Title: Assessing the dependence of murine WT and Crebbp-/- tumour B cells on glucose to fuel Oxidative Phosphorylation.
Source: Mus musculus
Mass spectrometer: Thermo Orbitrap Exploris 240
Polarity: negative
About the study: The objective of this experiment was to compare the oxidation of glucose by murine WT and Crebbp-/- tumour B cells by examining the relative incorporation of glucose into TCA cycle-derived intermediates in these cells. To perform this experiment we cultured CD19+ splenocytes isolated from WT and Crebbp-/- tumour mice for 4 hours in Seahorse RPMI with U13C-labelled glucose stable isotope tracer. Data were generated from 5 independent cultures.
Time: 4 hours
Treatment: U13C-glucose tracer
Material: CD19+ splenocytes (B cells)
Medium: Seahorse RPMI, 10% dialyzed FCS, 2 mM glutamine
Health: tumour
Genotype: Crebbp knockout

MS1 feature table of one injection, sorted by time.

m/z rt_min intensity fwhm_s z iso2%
154.041 2.08 3.8e5 4 - -
103.999 2.08 2.8e5 33 - -
74.025 2.08 1.6e5 4 - -
399.124 2.08 4.4e4 42 - -
185.112 2.08 4.2e4 55 - -
179.056 2.08 4.2e4 49 - -
808.512 2.08 4.0e4 10 - -
395.090 2.08 3.7e4 17 - -
129.019 2.11 4.5e5 5 - -
199.000 2.11 2.7e5 255 - -
136.096 2.11 1.9e5 18 - -
837.546 2.11 4.1e4 7 - -
98.025 2.13 4.0e5 4 - -
655.106 2.13 3.9e4 19 - -
98.949 2.14 6.6e5 8 - -
786.529 2.14 1.9e5 45 - -
239.023 2.14 5.5e4 22 - -
200.119 2.16 6.9e5 22 - -
176.010 2.16 2.5e5 18 - -
235.170 2.16 4.4e4 107 - -
129.019 2.17 4.3e5 7 - -
758.498 2.17 4.6e4 32 - -
75.013 2.19 6.1e4 12 - -
168.082 2.19 4.9e4 42 - -
91.022 2.20 6.1e5 5 - -
103.999 2.20 2.9e5 88 - -
75.018 2.20 1.1e5 18 - -
194.906 2.20 6.0e4 34 - -
106.041 2.22 2.3e5 4 - -
301.072 2.22 5.2e4 20 - -
761.517 2.22 4.7e4 42 - -
220.936 2.22 4.4e4 24 - -
73.030 2.23 4.9e5 14 - -
165.058 2.23 1.5e5 11 - -
100.946 2.25 3.8e5 13 - -
470.009 2.25 4.0e4 19 - -
102.038 2.25 3.8e4 53 - -
98.025 2.26 4.4e5 8 1 -
91.022 2.28 5.4e5 5 - -
392.032 2.28 5.1e4 28 - -
410.042 2.30 5.3e4 21 - -
224.028 2.31 4.3e4 58 - -
166.059 2.33 6.1e4 29 - -
276.932 2.33 4.9e4 29 - -
75.010 2.34 7.4e5 4 1 -
75.011 2.34 2.4e5 9 - -
211.170 2.34 6.4e4 21 - -
283.228 2.34 5.5e4 25 - -
295.228 2.34 4.5e4 29 - -
118.993 2.34 4.3e4 18 - -
108.996 2.36 2.3e5 35 - -
169.123 2.37 1.3e5 27 - -
203.155 2.37 6.6e4 32 - -
82.042 2.37 6.3e4 20 - -
159.007 2.37 5.7e4 10 - -
191.119 2.37 5.2e4 22 - -
325.311 2.37 4.5e4 13 - -
233.155 2.37 3.8e4 11 - -
129.019 2.39 6.0e5 10 - -
255.230 2.39 9.3e4 12 - -
222.041 2.39 6.9e4 19 - -
241.217 2.40 5.7e5 27 1 -
225.186 2.40 1.3e5 29 - -
175.002 2.40 1.1e5 10 - -
163.015 2.40 9.7e4 24 - -
301.217 2.40 7.5e4 26 - -
151.040 2.40 6.2e4 28 - -
255.197 2.40 6.1e4 30 - -
283.260 2.40 4.8e4 13 - -
223.134 2.40 3.8e4 11 - -
281.249 2.42 7.2e5 36 1 -
94.066 2.42 5.5e5 27 1 -
129.092 2.42 3.1e5 18 - -
185.155 2.42 2.6e5 26 1 -
189.140 2.42 2.1e5 29 - -
267.233 2.42 6.0e4 18 - -
255.160 2.42 5.2e4 18 - -
111.045 2.42 4.0e4 10 - -
227.202 2.43 4.1e5 30 1 -
171.139 2.43 2.5e5 28 1 -
199.170 2.43 2.5e5 26 1 -
213.186 2.43 2.3e5 26 - -
143.108 2.43 1.9e5 26 - -
197.155 2.43 1.6e5 23 - -
189.132 2.43 1.4e5 26 - -
213.150 2.43 1.2e5 29 - -
177.092 2.43 1.1e5 21 - -
297.280 2.43 8.3e4 25 - -
241.181 2.43 8.3e4 23 - -
81.047 2.43 5.8e4 7 - -
361.260 2.43 4.8e4 25 - -
135.971 2.45 6.5e5 12 - -
269.249 2.45 5.2e5 29 - -
106.041 2.45 2.9e5 6 - -
108.082 2.45 1.2e5 25 - -
299.202 2.45 9.6e4 26 - -
175.124 2.45 9.5e4 24 - -
444.199 2.45 6.7e4 14 - -
239.202 2.45 6.7e4 18 - -
160.077 2.45 4.1e4 15 - -
